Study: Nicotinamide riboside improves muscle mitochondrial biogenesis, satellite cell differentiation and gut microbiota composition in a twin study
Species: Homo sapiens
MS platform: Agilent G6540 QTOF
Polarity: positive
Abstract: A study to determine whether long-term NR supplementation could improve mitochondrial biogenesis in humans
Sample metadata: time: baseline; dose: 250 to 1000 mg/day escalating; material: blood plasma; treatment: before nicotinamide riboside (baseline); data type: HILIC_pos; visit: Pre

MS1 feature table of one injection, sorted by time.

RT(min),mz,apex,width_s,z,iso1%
5.49,220.030,1.6e3,10,-,-
5.49,413.084,1.5e3,15,-,-
5.49,330.098,4.8e2,14,-,-
5.49,190.108,4.1e2,5,-,-
5.50,173.091,2.1e3,3,-,-
5.50,140.068,1.9e3,9,-,-
5.50,336.311,5.5e2,7,-,-
5.50,388.354,5.2e2,6,-,-
5.50,111.055,4.8e2,9,-,-
5.51,413.266,1.6e3,21,-,-
5.51,367.142,1.1e3,7,-,-
5.51,265.023,6.8e2,10,-,-
5.51,686.438,6.1e2,24,-,-
5.51,133.085,4.6e2,6,-,-
5.51,295.212,4.3e2,6,-,-
5.52,391.103,2.1e3,8,-,-
5.52,182.083,9.1e2,4,-,-
5.52,208.133,7.3e2,21,-,-
5.52,390.106,6.9e2,9,-,-
5.52,600.467,6.7e2,23,-,-
5.52,244.079,5.9e2,12,-,-
5.52,363.312,4.7e2,11,-,-
5.52,57.033,4.2e2,5,-,-
5.53,105.042,1.3e3,22,-,-
5.53,239.149,1.0e3,19,-,-
5.53,502.204,4.6e2,9,-,-
5.53,145.985,4.4e2,13,-,-
5.53,210.160,4.4e2,12,-,-
5.53,431.166,3.8e2,4,-,-
5.54,155.081,5.1e2,15,-,-
5.54,256.176,4.6e2,11,-,-
5.54,407.331,4.4e2,7,-,-
5.54,407.073,4.2e2,7,-,-
5.55,114.056,8.3e2,9,-,-
5.55,169.099,6.7e2,6,-,-
5.55,243.287,4.3e2,6,-,-
5.56,512.416,1.1e3,39,-,-
5.56,158.964,9.1e2,4,-,-
5.56,173.129,7.5e2,4,-,-
5.56,105.075,5.7e2,7,-,-
5.56,334.138,5.3e2,4,-,-
5.56,244.193,4.5e2,6,-,-
5.57,272.232,5.3e2,18,-,-
5.57,212.175,5.2e2,9,-,-
5.58,295.001,1.6e3,4,-,-
5.58,391.287,8.9e2,13,-,-
5.58,143.081,6.2e2,3,-,-
5.58,160.096,5.1e2,4,-,-
5.58,670.271,3.9e2,6,-,-
5.59,148.004,2.3e3,4,-,-
5.59,626.079,2.1e3,2,-,-
5.59,545.029,2.0e3,2,-,-
5.59,567.010,1.1e3,3,-,-
5.59,231.085,6.1e2,6,-,-
5.59,143.119,5.4e2,10,-,-
5.59,189.087,4.6e2,6,-,-
5.60,817.039,2.1e3,2,-,-
5.60,525.043,1.7e3,2,-,-
5.60,143.048,1.2e3,3,-,-
5.60,400.029,1.1e3,3,-,-
5.60,839.022,9.0e2,2,-,-
5.60,692.028,8.6e2,2,-,-
5.60,212.103,8.1e2,2,-,-
5.60,572.234,5.8e2,2,-,-
5.60,428.384,5.6e2,4,-,-
5.60,841.017,4.6e2,2,-,-
5.61,441.997,1.4e3,3,-,-
5.61,237.233,4.7e2,6,-,-
5.62,316.982,1.6e3,4,-,-
5.62,463.980,1.0e3,4,-,-
5.63,308.296,6.5e2,5,-,-
5.63,111.091,4.6e2,11,-,-
5.64,80.947,6.5e2,2,-,-
5.64,196.125,5.2e2,16,-,-
5.64,174.124,3.9e2,12,-,-
5.64,784.526,3.8e2,8,-,-
5.65,266.224,4.7e2,7,-,-
5.65,127.086,3.8e2,9,-,-
5.66,413.267,1.7e3,4,1,38
5.66,125.032,4.0e2,4,-,-
5.67,199.129,1.9e3,5,2,27
5.67,294.939,1.5e3,3,-,-
5.67,90.976,1.4e3,4,-,-
5.67,430.915,1.4e3,2,-,-
5.67,173.079,1.3e3,3,-,-
5.67,105.042,1.3e3,3,-,-
5.67,216.923,1.2e3,2,-,-
5.67,144.063,1.1e3,3,-,-
5.67,203.055,1.0e3,3,-,-
5.67,223.154,6.8e2,7,-,-
5.68,413.265,1.8e3,5,1,36
5.68,158.964,1.3e3,5,-,-
5.68,339.038,9.8e2,5,-,-
5.68,227.175,9.3e2,5,-,-
5.68,360.324,8.0e2,4,-,-
5.68,227.154,5.0e2,4,-,-
5.68,450.317,4.9e2,5,-,-
5.68,381.338,4.0e2,5,-,-
5.68,133.982,3.9e2,6,-,-
5.69,217.155,1.8e3,3,-,-
5.69,378.321,5.4e2,16,-,-
5.70,56.049,1.3e3,6,-,-
5.70,383.399,6.2e2,4,-,-
5.71,129.066,1.7e3,2,-,-
5.71,460.111,6.2e2,4,-,-
5.71,138.058,4.9e2,5,-,-
5.71,57.033,4.3e2,4,-,-
5.72,784.527,8.4e2,4,1,60
5.72,146.080,5.2e2,4,-,-
5.72,289.292,3.8e2,6,-,-
5.73,144.102,3.9e2,6,-,-
5.74,317.057,1.2e3,7,-,-
5.74,436.345,4.1e2,9,-,-
5.74,438.131,4.0e2,5,-,-
5.75,168.123,1.3e3,10,-,-
5.75,439.381,8.3e2,27,-,-
5.76,227.177,6.1e2,6,-,-
5.76,256.175,4.5e2,6,-,-
5.77,193.143,8.7e2,12,-,-
5.78,136.048,2.2e3,3,-,-
5.78,249.157,1.8e3,3,-,-
5.78,114.065,1.3e3,4,-,-
5.78,87.055,9.7e2,2,-,-
5.78,176.040,6.9e2,3,-,-
5.79,125.107,1.7e3,49,-,-
5.79,170.032,1.3e3,3,-,-
5.79,196.126,4.8e2,4,-,-
5.79,453.394,4.7e2,10,-,-
5.80,160.096,4.6e2,10,-,-
5.81,336.313,7.1e2,4,-,-
5.82,227.174,6.8e2,11,-,-
5.82,316.321,4.9e2,13,-,-
5.82,708.498,4.2e2,3,-,-
5.82,784.525,4.2e2,13,-,-
5.83,180.087,1.1e3,9,-,-
5.83,189.087,7.9e2,15,-,-
5.83,111.055,4.9e2,13,-,-
5.83,114.092,4.6e2,4,-,-
5.83,134.966,4.5e2,4,-,-
5.83,125.986,4.1e2,11,-,-
5.84,198.159,1.1e3,13,-,-
5.84,427.389,1.1e3,2,-,-
5.84,406.105,8.5e2,5,-,-
5.84,435.323,7.8e2,9,-,-
5.84,336.320,6.3e2,8,-,-
5.84,162.075,6.2e2,5,-,-
5.84,116.071,5.7e2,5,-,-
5.84,295.211,5.3e2,11,-,-
5.84,185.128,5.3e2,9,-,-
5.84,229.199,4.9e2,5,-,-
5.84,197.128,4.4e2,11,-,-
5.84,111.091,4.0e2,6,-,-
5.85,161.092,1.0e3,2,-,-
5.85,155.082,7.4e2,9,-,-
5.85,138.059,6.4e2,4,-,-
5.85,752.501,6.0e2,2,-,-
5.85,428.388,5.9e2,6,-,-
5.85,453.399,4.6e2,5,-,-
5.86,468.390,1.6e3,58,-,-
5.86,350.326,1.3e3,88,-,-
5.86,211.106,1.0e3,4,-,-
5.86,308.295,7.5e2,19,-,-
5.86,79.990,4.8e2,3,-,-
5.87,156.113,4.4e2,5,-,-
5.88,251.183,5.9e2,9,-,-
5.88,158.964,5.6e2,9,-,-
5.88,112.039,4.7e2,13,-,-
5.88,358.094,4.6e2,5,-,-
5.88,541.449,4.4e2,15,-,-
5.89,198.088,1.2e3,3,-,-
5.89,237.231,5.2e2,14,-,-
5.89,174.124,4.3e2,6,-,-
5.89,513.418,3.9e2,16,-,-
5.90,176.102,5.3e2,5,-,-
5.91,147.113,1.2e3,5,-,-
5.91,101.035,9.0e2,2,-,-
5.91,188.103,7.4e2,4,-,-
5.91,243.286,6.4e2,18,-,-
5.91,312.326,5.7e2,18,-,-
5.91,173.030,5.2e2,3,-,-
5.91,76.039,5.1e2,2,-,-
5.92,247.092,1.7e3,3,-,-
5.92,239.148,1.0e3,20,-,-
5.92,212.175,4.8e2,5,-,-
5.93,614.483,8.8e2,34,-,-
5.93,80.947,5.0e2,4,-,-
5.93,165.112,4.7e2,23,-,-
5.93,187.058,4.6e2,4,-,-
5.93,161.093,4.2e2,14,-,-
5.93,333.301,4.1e2,8,-,-
5.94,148.096,1.0e3,4,-,-
5.94,226.158,9.5e2,12,-,-
5.94,395.355,8.8e2,9,-,-
5.94,146.082,6.1e2,3,-,-
5.95,212.145,9.9e2,23,-,-
5.95,330.238,6.7e2,4,-,-
5.95,311.313,6.1e2,27,-,-
5.95,378.324,5.6e2,15,-,-
5.95,361.020,5.4e2,13,-,-
5.95,282.280,5.0e2,7,-,-
